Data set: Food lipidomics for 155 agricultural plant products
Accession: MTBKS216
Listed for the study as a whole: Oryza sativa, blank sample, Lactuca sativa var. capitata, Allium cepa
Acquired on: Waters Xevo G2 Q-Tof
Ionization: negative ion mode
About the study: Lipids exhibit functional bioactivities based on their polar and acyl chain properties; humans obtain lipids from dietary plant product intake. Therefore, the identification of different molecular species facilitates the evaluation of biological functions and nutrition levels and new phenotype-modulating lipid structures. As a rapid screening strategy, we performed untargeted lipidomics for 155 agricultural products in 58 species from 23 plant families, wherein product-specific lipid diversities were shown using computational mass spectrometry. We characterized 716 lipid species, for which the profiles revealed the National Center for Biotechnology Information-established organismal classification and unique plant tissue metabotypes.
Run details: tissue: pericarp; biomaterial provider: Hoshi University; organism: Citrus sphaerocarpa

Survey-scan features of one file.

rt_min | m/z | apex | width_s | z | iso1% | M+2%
0.06 | 320.712 | 3.2e2 | 2 | - | - | -
0.06 | 134.860 | 1.3e2 | 2 | - | - | -
0.08 | 137.005 | 1.9e2 | 2 | - | - | -
0.08 | 261.888 | 1.6e2 | 2 | - | - | -
0.09 | 210.951 | 2.8e2 | 1 | - | - | -
0.09 | 187.945 | 2.0e2 | 2 | - | - | -
0.09 | 322.718 | 3.5e2 | 1 | - | - | -
0.10 | 155.952 | 2.4e2 | 4 | - | - | -
0.10 | 144.883 | 1.5e2 | 3 | - | - | -
0.11 | 116.025 | 1.5e2 | 3 | - | - | -
0.12 | 257.817 | 3.8e2 | 2 | - | - | -
0.12 | 107.026 | 3.0e2 | 3 | - | - | -
0.12 | 137.007 | 2.0e2 | 1 | - | - | -
0.13 | 197.810 | 2.5e2 | 2 | - | - | -
0.13 | 320.714 | 3.2e2 | 2 | - | - | -
0.14 | 279.910 | 2.7e2 | 2 | - | - | -
0.14 | 199.942 | 2.4e2 | 2 | - | - | -
0.14 | 155.953 | 1.7e2 | 1 | - | - | -
0.14 | 210.956 | 1.5e2 | 2 | - | - | -
0.15 | 178.976 | 1.8e2 | 2 | - | - | -
0.16 | 109.039 | 4.8e2 | 8 | - | - | -
0.16 | 155.950 | 2.1e2 | 4 | - | - | -
0.17 | 322.712 | 5.5e2 | 2 | - | - | -
0.19 | 210.947 | 2.0e2 | 2 | - | - | -
0.20 | 221.840 | 4.4e2 | 3 | - | - | -
0.21 | 252.994 | 3.0e2 | 2 | - | - | -
0.21 | 142.884 | 1.3e2 | 3 | - | - | -
0.23 | 109.041 | 5.5e2 | 11 | - | - | -
0.25 | 137.025 | 3.4e2 | 7 | - | - | -
0.28 | 643.231 | 5.6e2 | 7 | - | - | -
0.28 | 563.228 | 3.1e2 | 9 | - | - | -
0.28 | 147.030 | 3.1e2 | 7 | - | - | -
0.31 | 430.196 | 4.1e2 | 8 | - | - | -
0.39 | 454.188 | 3.4e2 | 8 | - | - | -
0.39 | 411.180 | 2.3e2 | 11 | - | - | -
0.40 | 509.172 | 5.1e2 | 3 | - | - | -
0.40 | 315.156 | 4.6e2 | 2 | - | - | -
0.41 | 146.939 | 5.1e2 | 3 | - | - | -
0.41 | 136.864 | 3.7e2 | 2 | - | - | -
0.41 | 206.973 | 2.6e2 | 2 | - | - | -
0.41 | 209.120 | 2.0e2 | 4 | - | - | -
0.42 | 102.946 | 5.4e2 | 2 | - | - | -
0.42 | 180.924 | 4.8e2 | 2 | - | - | -
0.42 | 486.223 | 4.7e2 | 7 | - | - | -
0.42 | 155.952 | 4.1e2 | 4 | - | - | -
0.42 | 373.092 | 3.9e2 | 2 | - | - | -
0.42 | 547.222 | 3.1e2 | 4 | - | - | -
0.42 | 312.137 | 1.5e2 | 2 | - | - | -
0.42 | 144.878 | 2.6e2 | 4 | - | - | -
0.43 | 444.217 | 2.8e2 | 3 | - | - | -
0.43 | 132.869 | 4.6e2 | 4 | - | - | -
0.43 | 230.767 | 1.9e2 | 2 | - | - | -
0.43 | 222.906 | 1.5e2 | 3 | - | - | -
0.44 | 187.939 | 3.8e2 | 8 | - | - | -
0.44 | 106.041 | 2.2e2 | 2 | - | - | -
0.45 | 231.932 | 2.9e2 | 5 | - | - | -
0.45 | 313.143 | 5.5e2 | 2 | - | - | -
0.45 | 163.042 | 3.4e2 | 2 | - | - | -
0.45 | 315.160 | 4.5e2 | 1 | - | - | -
0.45 | 333.138 | 3.8e2 | 2 | - | - | -
0.45 | 477.099 | 3.1e2 | 2 | - | - | -
0.46 | 546.245 | 2.9e2 | 2 | - | - | -
0.46 | 100.936 | 1.7e2 | 2 | - | - | -
0.47 | 177.911 | 1.7e2 | 5 | - | - | -
0.47 | 206.083 | 1.8e2 | 3 | - | - | -
0.47 | 144.883 | 1.7e2 | 3 | - | - | -
0.48 | 331.941 | 5.8e2 | 1 | - | - | -
0.48 | 183.944 | 1.6e2 | 2 | - | - | -
0.48 | 337.051 | 5.3e2 | 2 | - | - | -
0.48 | 320.714 | 3.5e2 | 3 | - | - | -
0.48 | 324.712 | 2.2e2 | 1 | - | - | -
0.49 | 322.717 | 3.0e2 | 4 | - | - | -
0.49 | 403.102 | 1.3e2 | 2 | - | - | -
0.50 | 279.903 | 4.4e2 | 2 | - | - | -
0.50 | 313.052 | 2.8e2 | 2 | - | - | -
0.50 | 443.210 | 4.3e2 | 2 | - | - | -
0.50 | 209.154 | 2.3e2 | 2 | - | - | -
0.50 | 169.879 | 1.5e2 | 2 | - | - | -
0.51 | 163.037 | 2.4e2 | 2 | - | - | -
0.51 | 109.041 | 4.9e2 | 4 | - | - | -
0.51 | 320.721 | 2.5e2 | 2 | - | - | -
0.52 | 331.950 | 5.9e2 | 3 | - | - | -
0.52 | 314.146 | 1.4e2 | 4 | - | - | -
0.52 | 155.952 | 1.4e2 | 7 | - | - | -
0.52 | 355.067 | 3.5e2 | 4 | - | - | -
0.52 | 373.092 | 2.0e2 | 1 | - | - | -
0.53 | 191.059 | 2.9e2 | 2 | - | - | -
0.53 | 199.935 | 1.3e2 | 2 | - | - | -
0.53 | 100.929 | 3.6e2 | 2 | - | - | -
0.53 | 231.931 | 2.6e2 | 2 | - | - | -
0.53 | 545.239 | 6.1e2 | 3 | - | - | -
0.53 | 313.144 | 5.4e2 | 3 | - | - | -
0.53 | 221.905 | 2.5e2 | 2 | - | - | -
0.53 | 488.870 | 1.9e2 | 2 | - | - | -
0.53 | 332.946 | 1.7e2 | 2 | - | - | -
0.54 | 148.049 | 3.3e2 | 2 | - | - | -
0.54 | 337.058 | 2.7e2 | 1 | - | - | -
0.54 | 389.966 | 2.1e2 | 2 | - | - | -
0.54 | 546.245 | 3.7e2 | 1 | - | - | -
0.55 | 501.213 | 3.7e2 | 4 | - | - | -
